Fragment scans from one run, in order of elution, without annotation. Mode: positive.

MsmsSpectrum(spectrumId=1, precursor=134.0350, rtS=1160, mz=[68.9827, 84.9601, 86.9931, 87.9938, 91.0243, 102.9705, 105.0035, 106.0042, 107.0011, 119.0191, 120.0199, 120.9811, 121.0165, 123.0139, 124.0148], intensity=[710, 4146, 1946, 474, 544, 1083, 10000, 1805, 936, 5381, 1395, 637, 547, 3672, 677])

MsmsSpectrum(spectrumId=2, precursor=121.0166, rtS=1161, mz=[50.0172, 60.9582, 84.9600, 87.9562, 88.9529, 88.9906, 92.0579, 93.0702, 97.0078, 102.9706, 106.0042, 106.9634, 107.0011, 107.0523, 111.0236, 121.0169], intensity=[405, 1272, 3525, 506, 10000, 981, 665, 1671, 1020, 1124, 2168, 2620, 5249, 535, 1434, 1277])

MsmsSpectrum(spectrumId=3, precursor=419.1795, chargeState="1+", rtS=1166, mz=[71.0859, 194.9687, 326.9034, 355.1584, 373.1682, 374.1702, 391.1780, 392.1816, 416.0099, 419.1823], intensity=[551, 523, 459, 1444, 8364, 1187, 3923, 709, 498, 10000])

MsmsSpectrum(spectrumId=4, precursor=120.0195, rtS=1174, mz=[60.9583, 68.9826, 84.9600, 86.9930, 87.9936, 88.9528, 91.0244, 91.0545, 92.0578, 102.9705, 105.0035, 106.0043, 106.9630, 107.0010, 120.0209], intensity=[545, 1367, 1981, 3054, 922, 2695, 471, 4368, 466, 591, 10000, 3464, 561, 1436, 788])

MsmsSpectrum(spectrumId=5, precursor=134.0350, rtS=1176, mz=[68.9827, 84.9601, 86.9931, 87.9937, 91.0243, 102.9706, 105.0035, 106.0042, 107.0011, 109.0351, 119.0191, 120.0199, 120.9808, 121.0164, 123.0140, 124.0148], intensity=[896, 4143, 2241, 423, 551, 1226, 10000, 2065, 989, 407, 5146, 1304, 591, 451, 3438, 698])

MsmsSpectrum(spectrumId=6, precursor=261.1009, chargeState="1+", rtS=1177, mz=[197.0852, 215.0962, 233.1061, 234.1098, 251.1165, 252.1193], intensity=[516, 767, 5938, 459, 10000, 666])

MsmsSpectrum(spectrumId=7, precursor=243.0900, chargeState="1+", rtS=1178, mz=[56.9654, 57.0703, 84.9601, 197.0863, 215.0949, 233.1060, 234.1094], intensity=[507, 446, 1015, 507, 1173, 10000, 724])

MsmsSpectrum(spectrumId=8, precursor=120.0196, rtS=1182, mz=[60.9583, 68.9828, 84.9601, 86.9930, 88.9530, 88.9904, 91.0244, 91.0546, 92.0578, 102.9706, 105.0035, 106.0041, 106.9634, 107.0012, 111.0236, 120.0201], intensity=[447, 723, 1345, 2520, 2812, 731, 442, 4565, 723, 622, 10000, 3232, 832, 1414, 579, 1006])

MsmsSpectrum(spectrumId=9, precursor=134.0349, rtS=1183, mz=[68.9827, 84.9601, 86.9931, 87.9938, 91.0244, 102.9706, 105.0036, 106.0043, 107.0011, 119.0191, 120.0200, 120.9810, 121.0165, 123.0140, 124.0148, 125.0113], intensity=[931, 3931, 2360, 486, 582, 1113, 10000, 1958, 935, 5381, 1366, 640, 479, 3743, 798, 415])

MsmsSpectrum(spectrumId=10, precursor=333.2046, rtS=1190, mz=[67.0547, 79.0546, 81.0702, 93.0701, 95.0858, 99.0807, 107.0857, 119.0851, 121.0649, 121.1021, 122.0810, 123.0808, 123.1173, 137.0598, 141.0024, 149.1324, 151.0741, 203.1429, 223.0637, 224.0640, 225.0423, 297.1861, 300.0621, 315.1967, 333.2038], intensity=[514, 887, 1180, 1039, 533, 570, 718, 468, 579, 366, 565, 413, 393, 425, 366, 1262, 344, 451, 1360, 669, 380, 475, 455, 804, 10000])

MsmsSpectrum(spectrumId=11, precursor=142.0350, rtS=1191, mz=[55.0548, 55.9350, 56.9428, 72.9376, 84.9601, 86.9931, 90.9480, 99.0033, 100.0246, 102.9704, 105.0035, 108.9585, 110.0089, 113.0190, 113.9639, 118.0350, 119.0190, 123.0141, 127.0348, 128.0193, 129.0209, 131.9742], intensity=[409, 437, 1615, 4202, 2301, 1064, 2639, 485, 5146, 609, 4900, 875, 687, 2234, 7925, 2683, 1367, 1836, 1226, 10000, 431, 5991])

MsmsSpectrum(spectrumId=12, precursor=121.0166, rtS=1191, mz=[56.9652, 60.9582, 76.0824, 79.9091, 84.9602, 88.9529, 88.9905, 92.0571, 93.0222, 93.0703, 97.0080, 102.9706, 106.0044, 106.9635, 107.0010, 107.0521, 108.0246, 111.0233, 121.0165], intensity=[594, 1904, 518, 437, 3018, 10000, 903, 490, 421, 1256, 1259, 795, 1776, 2622, 3918, 621, 466, 1526, 1062])

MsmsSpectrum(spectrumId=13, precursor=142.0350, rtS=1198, mz=[55.0549, 55.9350, 56.9428, 69.0704, 72.9376, 83.0861, 84.9601, 86.9931, 90.9481, 99.0035, 100.0246, 102.9706, 105.0035, 108.9587, 110.0091, 113.0190, 113.9639, 118.0351, 119.0192, 123.0139, 127.0347, 128.0193, 129.0204, 131.9743, 137.0296], intensity=[420, 447, 1433, 470, 4048, 480, 2311, 1137, 2634, 440, 5400, 676, 4675, 787, 529, 2312, 8008, 3123, 1009, 1694, 1103, 10000, 699, 5273, 481])

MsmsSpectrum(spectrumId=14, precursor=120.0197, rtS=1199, mz=[55.9350, 56.9653, 60.9583, 68.9827, 84.9600, 86.9561, 86.9931, 87.9942, 88.9530, 90.9478, 91.0245, 91.0546, 105.0035, 106.0042, 106.9637, 107.0012, 120.0200], intensity=[464, 403, 474, 927, 1379, 431, 2362, 503, 3137, 464, 704, 4392, 10000, 3408, 848, 1577, 875])

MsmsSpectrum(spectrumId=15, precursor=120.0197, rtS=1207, mz=[60.9583, 68.9827, 84.9602, 86.9562, 86.9647, 86.9932, 87.9937, 88.9530, 88.9905, 91.0245, 91.0545, 92.0578, 102.9706, 104.9661, 105.0036, 106.0044, 106.9636, 107.0011, 120.0199], intensity=[465, 791, 1771, 560, 423, 2944, 716, 3030, 515, 566, 4070, 630, 457, 402, 10000, 3369, 641, 1464, 887])

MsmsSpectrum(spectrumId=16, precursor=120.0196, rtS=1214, mz=[68.9826, 84.9599, 86.9560, 86.9641, 86.9930, 87.9561, 87.9938, 88.9528, 91.0243, 91.0546, 92.0580, 105.0035, 106.0042, 106.9631, 107.0010, 120.0199], intensity=[653, 1655, 443, 757, 2242, 429, 637, 3137, 446, 3840, 491, 10000, 2979, 1078, 1599, 652])

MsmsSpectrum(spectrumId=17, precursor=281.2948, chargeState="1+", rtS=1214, mz=[69.0705, 89.0466, 95.9589, 133.1010, 136.8721, 235.1125, 281.2950], intensity=[131, 129, 113, 109, 114, 165, 10000])

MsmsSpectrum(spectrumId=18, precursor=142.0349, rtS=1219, mz=[56.9428, 68.9827, 72.9375, 81.0702, 82.0142, 83.0859, 84.9601, 86.9930, 90.9480, 95.0859, 99.0034, 100.0246, 102.9705, 105.0035, 108.9584, 110.0089, 113.0191, 113.9638, 118.0351, 119.0188, 123.0138, 127.0344, 128.0193, 129.0202, 131.9742, 137.0293], intensity=[1771, 592, 3577, 409, 454, 481, 2939, 1437, 2896, 463, 542, 5093, 955, 4382, 792, 551, 2242, 7373, 2871, 1053, 1375, 1026, 10000, 657, 5591, 454])

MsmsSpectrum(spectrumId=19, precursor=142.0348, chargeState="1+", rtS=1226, mz=[56.9429, 68.9827, 72.9376, 84.9601, 86.9931, 90.9481, 99.0036, 100.0246, 102.9705, 105.0036, 108.9582, 110.0091, 113.0192, 113.9639, 118.0351, 119.0192, 120.9809, 123.0139, 127.0349, 128.0193, 129.0207, 131.9743, 137.0294], intensity=[1532, 441, 3643, 3494, 1367, 2690, 561, 5034, 659, 4780, 741, 533, 2122, 7178, 2776, 1006, 481, 1810, 1183, 10000, 533, 5791, 506])

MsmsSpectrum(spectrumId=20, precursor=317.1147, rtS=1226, mz=[57.0707, 69.0086, 70.0654, 71.0859, 77.9379, 81.0701, 88.0765, 95.0856, 106.0864, 109.1014, 131.0863, 137.0591, 139.0756, 189.1270, 212.1504, 215.1416, 233.1541, 299.2010, 317.1170], intensity=[7524, 3025, 4597, 5139, 3142, 5890, 3418, 6603, 8129, 4298, 3176, 3347, 9360, 7497, 3748, 3995, 6530, 10000, 4899])

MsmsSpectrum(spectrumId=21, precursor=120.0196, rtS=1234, mz=[67.0029, 68.9825, 84.9600, 86.9561, 86.9931, 87.9558, 87.9938, 88.9530, 91.0544, 92.0577, 97.0078, 105.0034, 106.0042, 106.9634, 107.0009, 111.0231, 120.0202], intensity=[1124, 773, 1932, 598, 2444, 604, 873, 3369, 4402, 719, 515, 10000, 3259, 1071, 1941, 434, 815])

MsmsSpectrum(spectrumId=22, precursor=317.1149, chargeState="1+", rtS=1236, mz=[66.9305, 78.0605, 85.1016, 95.0859, 106.0868, 137.0596, 139.0749, 169.1023, 189.1274, 299.1999], intensity=[9687, 3187, 3155, 3389, 10000, 3491, 5261, 3227, 5281, 7138])

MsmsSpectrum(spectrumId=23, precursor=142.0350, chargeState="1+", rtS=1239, mz=[55.9350, 56.9428, 72.9375, 82.0141, 84.9600, 86.9931, 90.9480, 95.0857, 99.0034, 100.0246, 102.9706, 105.0035, 108.9585, 110.0089, 113.0191, 113.9638, 118.0350, 118.9674, 119.0190, 123.0138, 127.0345, 128.0192, 129.0206, 131.9742], intensity=[494, 1653, 3699, 452, 2388, 1265, 2676, 416, 431, 5283, 522, 4741, 589, 775, 2214, 7856, 3438, 420, 1122, 1824, 1329, 10000, 606, 5459])

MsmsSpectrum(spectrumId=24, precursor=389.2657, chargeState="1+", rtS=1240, mz=[69.0708, 79.0360, 96.0620, 118.9550, 133.0852, 150.8377, 199.0660, 313.7719, 357.2036, 358.2070, 371.2562, 389.2663], intensity=[159, 146, 130, 144, 180, 139, 163, 126, 2201, 328, 508, 10000])

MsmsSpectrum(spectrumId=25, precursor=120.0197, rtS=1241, mz=[60.9581, 68.9826, 69.9833, 84.9601, 86.9563, 86.9932, 87.9940, 88.9530, 88.9908, 91.0546, 97.0080, 105.0035, 106.0042, 106.9635, 107.0013, 111.0235, 120.0199], intensity=[492, 988, 461, 1004, 558, 2661, 808, 3091, 519, 3572, 455, 10000, 3489, 945, 1593, 409, 721])

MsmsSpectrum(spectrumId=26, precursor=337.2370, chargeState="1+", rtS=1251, mz=[67.0546, 69.0703, 81.0703, 83.0857, 91.0545, 93.0703, 95.0857, 109.1013, 117.0695, 119.0856, 121.1012, 131.0852, 135.1169, 139.0753, 147.1172, 149.1325, 161.1328, 173.1322, 217.1586, 221.1530, 255.2110, 273.2211, 283.2046, 291.2318, 301.2161, 302.2200, 319.2267, 337.2353], intensity=[2075, 1771, 2961, 1813, 1987, 1670, 2766, 1611, 1355, 1523, 1321, 1569, 1771, 3616, 1379, 1930, 2308, 1434, 1447, 1256, 2346, 2705, 1536, 7393, 10000, 1974, 4121, 6812])

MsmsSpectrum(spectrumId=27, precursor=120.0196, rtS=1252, mz=[60.9583, 68.9827, 84.9600, 86.9930, 87.9938, 88.9529, 88.9907, 91.0246, 91.0545, 92.0578, 105.0035, 106.0041, 106.9634, 107.0010, 120.0197], intensity=[418, 959, 1290, 2415, 793, 2637, 542, 471, 3418, 559, 10000, 3359, 635, 1669, 986])

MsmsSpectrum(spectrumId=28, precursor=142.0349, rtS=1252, mz=[55.0548, 56.9428, 68.9826, 72.9375, 82.0143, 84.9600, 86.9930, 90.9480, 100.0246, 102.9705, 105.0035, 108.9584, 110.0091, 113.0191, 113.9638, 118.0350, 119.0190, 123.0138, 127.0345, 128.0192, 129.0201, 131.9742, 137.0294], intensity=[406, 1542, 403, 4126, 424, 1752, 1460, 2446, 4885, 568, 5210, 849, 570, 2227, 7568, 3069, 991, 1689, 1051, 10000, 683, 5654, 453])

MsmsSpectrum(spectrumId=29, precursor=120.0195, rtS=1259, mz=[60.9582, 68.9825, 84.9601, 86.9562, 86.9930, 87.9938, 88.9528, 91.0545, 105.0035, 106.0041, 106.9632, 107.0009, 120.0201], intensity=[561, 980, 1470, 575, 2615, 555, 2336, 4194, 10000, 3320, 696, 1636, 1073])

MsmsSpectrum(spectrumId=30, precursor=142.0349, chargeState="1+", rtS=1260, mz=[56.9428, 68.9827, 69.0703, 72.9376, 83.0858, 84.9600, 86.9930, 90.9480, 100.0246, 102.9705, 105.0035, 108.9582, 110.0090, 113.0190, 113.9638, 118.0349, 119.0190, 120.9807, 123.0139, 127.0348, 128.0193, 129.0203, 131.9742], intensity=[1449, 457, 435, 4197, 403, 2421, 1311, 2605, 4995, 429, 4651, 824, 651, 2152, 7437, 2869, 1048, 413, 1691, 956, 10000, 681, 5386])

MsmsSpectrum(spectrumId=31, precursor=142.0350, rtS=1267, mz=[55.9350, 56.9429, 68.9827, 72.9376, 82.0142, 83.0859, 84.9601, 86.9930, 90.9480, 100.0246, 102.9706, 105.0035, 108.9584, 110.0087, 113.0191, 113.9639, 118.0351, 119.0192, 123.0139, 127.0348, 128.0193, 129.0206, 131.9742, 137.0293], intensity=[433, 1742, 557, 4517, 561, 418, 2544, 1405, 2759, 4783, 801, 5005, 876, 634, 1868, 7734, 3022, 1193, 1833, 1223, 10000, 786, 5664, 585])

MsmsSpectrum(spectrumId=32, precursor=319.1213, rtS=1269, mz=[69.0704, 84.9600, 102.9704, 120.9810, 147.0804, 199.1116, 217.1587, 265.1950, 283.2053, 301.2159, 319.1213], intensity=[345, 8599, 1810, 703, 367, 411, 668, 410, 1313, 2192, 10000])

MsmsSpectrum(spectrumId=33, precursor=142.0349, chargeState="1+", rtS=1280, mz=[56.9428, 71.0496, 72.9375, 84.9600, 86.9930, 90.9480, 99.0035, 100.0246, 101.0254, 102.9705, 105.0035, 108.9585, 110.0085, 113.0190, 113.9638, 118.0350, 119.0191, 123.0138, 127.0345, 128.0193, 129.0203, 131.9742], intensity=[1516, 445, 4285, 2084, 1482, 2213, 433, 5166, 403, 673, 5127, 994, 659, 2094, 7324, 2969, 1148, 1809, 1310, 10000, 665, 5483])

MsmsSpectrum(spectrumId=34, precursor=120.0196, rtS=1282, mz=[60.9583, 68.9828, 84.9603, 86.9641, 86.9931, 87.9940, 88.9530, 91.0245, 91.0546, 92.0580, 105.0035, 106.0041, 106.9635, 107.0012, 120.0199], intensity=[495, 709, 1738, 474, 2394, 530, 3640, 714, 2869, 536, 10000, 3157, 1105, 972, 845])

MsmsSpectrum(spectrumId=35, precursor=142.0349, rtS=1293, mz=[56.9428, 72.9376, 82.0142, 84.9600, 86.9930, 90.9479, 100.0246, 102.9704, 105.0035, 108.9585, 110.0088, 113.0191, 113.9638, 118.0350, 119.0191, 123.0138, 127.0346, 128.0192, 129.0204, 131.9742, 137.0297], intensity=[1418, 3977, 485, 2383, 1102, 2803, 4619, 614, 4368, 740, 518, 1843, 6895, 2942, 1164, 1602, 1163, 10000, 522, 5117, 463])

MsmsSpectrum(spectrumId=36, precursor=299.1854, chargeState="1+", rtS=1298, mz=[153.0397, 167.0188, 169.0345, 185.0294, 217.1068, 233.1022, 235.1178, 236.1191, 251.1125, 299.1855], intensity=[1676, 768, 3430, 4241, 504, 417, 10000, 1284, 2002, 927])

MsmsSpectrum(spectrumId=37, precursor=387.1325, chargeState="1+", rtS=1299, mz=[341.1259, 359.1376, 377.1484, 378.1507, 387.1324], intensity=[481, 1743, 10000, 1495, 4805])

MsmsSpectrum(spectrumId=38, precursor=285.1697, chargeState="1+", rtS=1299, mz=[153.0032, 155.0189, 171.0138, 172.0136, 219.0865, 221.1024, 237.0971, 238.0983], intensity=[707, 1737, 10000, 682, 492, 2449, 6470, 874])

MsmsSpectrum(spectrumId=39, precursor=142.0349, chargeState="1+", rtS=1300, mz=[56.9429, 68.9827, 72.9376, 82.0142, 84.9602, 86.9931, 90.9480, 100.0247, 102.9706, 105.0036, 108.9586, 110.0090, 113.0192, 113.9639, 118.0351, 119.0190, 123.0140, 127.0347, 128.0193, 129.0206, 131.9743, 137.0295], intensity=[1608, 475, 4399, 401, 2161, 1431, 2698, 5049, 480, 4971, 635, 653, 1931, 8130, 3452, 1234, 1854, 1454, 10000, 721, 6167, 570])

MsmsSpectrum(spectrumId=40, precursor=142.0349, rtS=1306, mz=[56.9428, 68.9827, 72.9376, 84.9601, 86.9931, 90.9480, 95.0857, 100.0246, 102.9704, 105.0036, 108.9586, 110.0088, 113.0191, 113.9639, 118.0351, 119.0190, 123.0140, 127.0343, 128.0193, 129.0199, 131.9743, 137.0296], intensity=[1823, 450, 4233, 2225, 1400, 2673, 426, 5044, 497, 4944, 934, 587, 1897, 7559, 3066, 1261, 1810, 856, 10000, 548, 5889, 522])

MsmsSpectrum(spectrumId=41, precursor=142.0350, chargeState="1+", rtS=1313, mz=[56.9428, 68.9827, 72.9376, 82.0141, 84.9601, 86.9931, 90.9481, 100.0246, 102.9704, 105.0036, 108.9584, 110.0089, 113.0191, 113.9639, 118.0350, 119.0191, 123.0139, 127.0348, 128.0193, 129.0205, 131.9743, 137.0297], intensity=[1393, 441, 4216, 474, 1897, 1102, 2443, 4639, 456, 4565, 773, 613, 1786, 6885, 3027, 1021, 1652, 937, 10000, 592, 5923, 467])

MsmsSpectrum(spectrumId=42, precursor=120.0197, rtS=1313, mz=[60.9582, 68.9826, 84.9601, 86.9932, 87.9562, 87.9938, 88.9529, 91.0546, 92.0577, 105.0035, 106.0042, 106.9633, 107.0008, 111.0233, 120.0200], intensity=[460, 1150, 1033, 2610, 569, 704, 3843, 2976, 402, 10000, 2988, 1053, 1627, 413, 739])

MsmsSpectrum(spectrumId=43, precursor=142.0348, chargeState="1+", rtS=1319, mz=[56.9428, 68.9826, 72.9375, 82.0142, 83.0857, 84.9600, 86.9930, 90.9480, 100.0246, 102.9709, 105.0034, 108.9584, 110.0086, 113.0190, 113.9638, 118.0350, 119.0190, 123.0139, 127.0345, 128.0192, 129.0199, 131.9742, 137.0290], intensity=[1370, 451, 3962, 459, 400, 2520, 1236, 2468, 4622, 517, 4788, 745, 672, 2108, 7681, 2930, 1256, 1321, 788, 10000, 660, 5586, 626])

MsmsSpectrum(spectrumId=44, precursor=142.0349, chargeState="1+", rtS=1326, mz=[56.9428, 68.9826, 72.9376, 82.0142, 84.9601, 86.9931, 90.9481, 100.0247, 102.9706, 105.0036, 108.9585, 110.0089, 113.0192, 113.9639, 118.0351, 119.0191, 123.0140, 127.0345, 128.0193, 129.0202, 131.9743, 137.0294], intensity=[1598, 484, 4207, 607, 2186, 1536, 2847, 5112, 670, 4480, 699, 632, 2104, 8013, 3118, 1111, 2064, 1003, 10000, 670, 5508, 505])

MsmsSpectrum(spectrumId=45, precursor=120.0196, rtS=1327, mz=[60.9580, 68.9828, 84.9602, 86.9563, 86.9637, 86.9932, 87.9939, 88.9529, 91.0243, 91.0545, 105.0036, 106.0043, 106.9633, 107.0010, 120.0199], intensity=[418, 1210, 1406, 526, 428, 2800, 757, 3440, 475, 2561, 10000, 3442, 975, 1954, 1111])

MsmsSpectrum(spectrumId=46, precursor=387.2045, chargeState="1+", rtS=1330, mz=[267.1624, 285.1736, 303.1842, 304.1884, 321.1951, 341.1999, 359.2105, 369.2097, 387.2054], intensity=[893, 4375, 10000, 883, 483, 1797, 989, 769, 2590])

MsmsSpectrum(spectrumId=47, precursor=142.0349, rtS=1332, mz=[56.9429, 72.9375, 82.0142, 84.9600, 86.9930, 90.9480, 95.0857, 100.0246, 102.9706, 105.0035, 108.9585, 110.0089, 113.0191, 113.9638, 118.0350, 119.0190, 120.9807, 123.0139, 127.0345, 128.0192, 129.0205, 131.9742, 137.0294], intensity=[1323, 3860, 423, 2642, 1324, 2314, 424, 5068, 707, 4729, 788, 698, 1958, 7036, 3049, 1292, 430, 1814, 1036, 10000, 999, 5059, 482])

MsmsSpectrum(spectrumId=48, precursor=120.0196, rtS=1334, mz=[68.9825, 84.9600, 86.9931, 87.9938, 88.9530, 88.9903, 91.0546, 105.0036, 106.0042, 106.9632, 107.0007, 111.0235, 120.0199], intensity=[1176, 1136, 2284, 804, 3049, 442, 2542, 10000, 3059, 911, 1646, 405, 845])

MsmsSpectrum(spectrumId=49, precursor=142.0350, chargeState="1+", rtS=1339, mz=[56.9428, 68.9827, 72.9376, 82.0141, 84.9601, 86.9931, 90.9481, 100.0246, 102.9705, 105.0035, 108.9586, 110.0089, 113.0191, 113.9639, 118.0350, 119.0191, 120.9809, 123.0139, 127.0347, 128.0193, 129.0207, 131.9743, 137.0293], intensity=[1641, 461, 3816, 481, 2212, 1208, 2485, 5186, 614, 5127, 810, 491, 1890, 7515, 2959, 1270, 413, 1598, 906, 10000, 590, 5430, 475])

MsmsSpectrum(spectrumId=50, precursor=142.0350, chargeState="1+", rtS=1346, mz=[56.9429, 65.0338, 72.9376, 82.0142, 84.9601, 86.9932, 90.9480, 100.0247, 102.9706, 105.0035, 108.9587, 110.0091, 113.0191, 113.9639, 118.0350, 119.0191, 123.0139, 127.0347, 128.0193, 129.0201, 131.9743, 137.0295], intensity=[1405, 1434, 3848, 543, 2827, 1252, 2052, 5200, 877, 4543, 623, 594, 1987, 6582, 2937, 1198, 1647, 1174, 10000, 767, 5005, 543])

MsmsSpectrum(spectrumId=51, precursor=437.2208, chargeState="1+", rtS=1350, mz=[317.1789, 318.1818, 335.1894, 336.1914, 391.2154], intensity=[10000, 887, 6406, 510, 2217])

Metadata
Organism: Pavona decussata
Instrument: ThermoTM Q-ExactiveTM mass spectrometer
Preparation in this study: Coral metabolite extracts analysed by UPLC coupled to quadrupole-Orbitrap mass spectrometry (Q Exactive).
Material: coral
Data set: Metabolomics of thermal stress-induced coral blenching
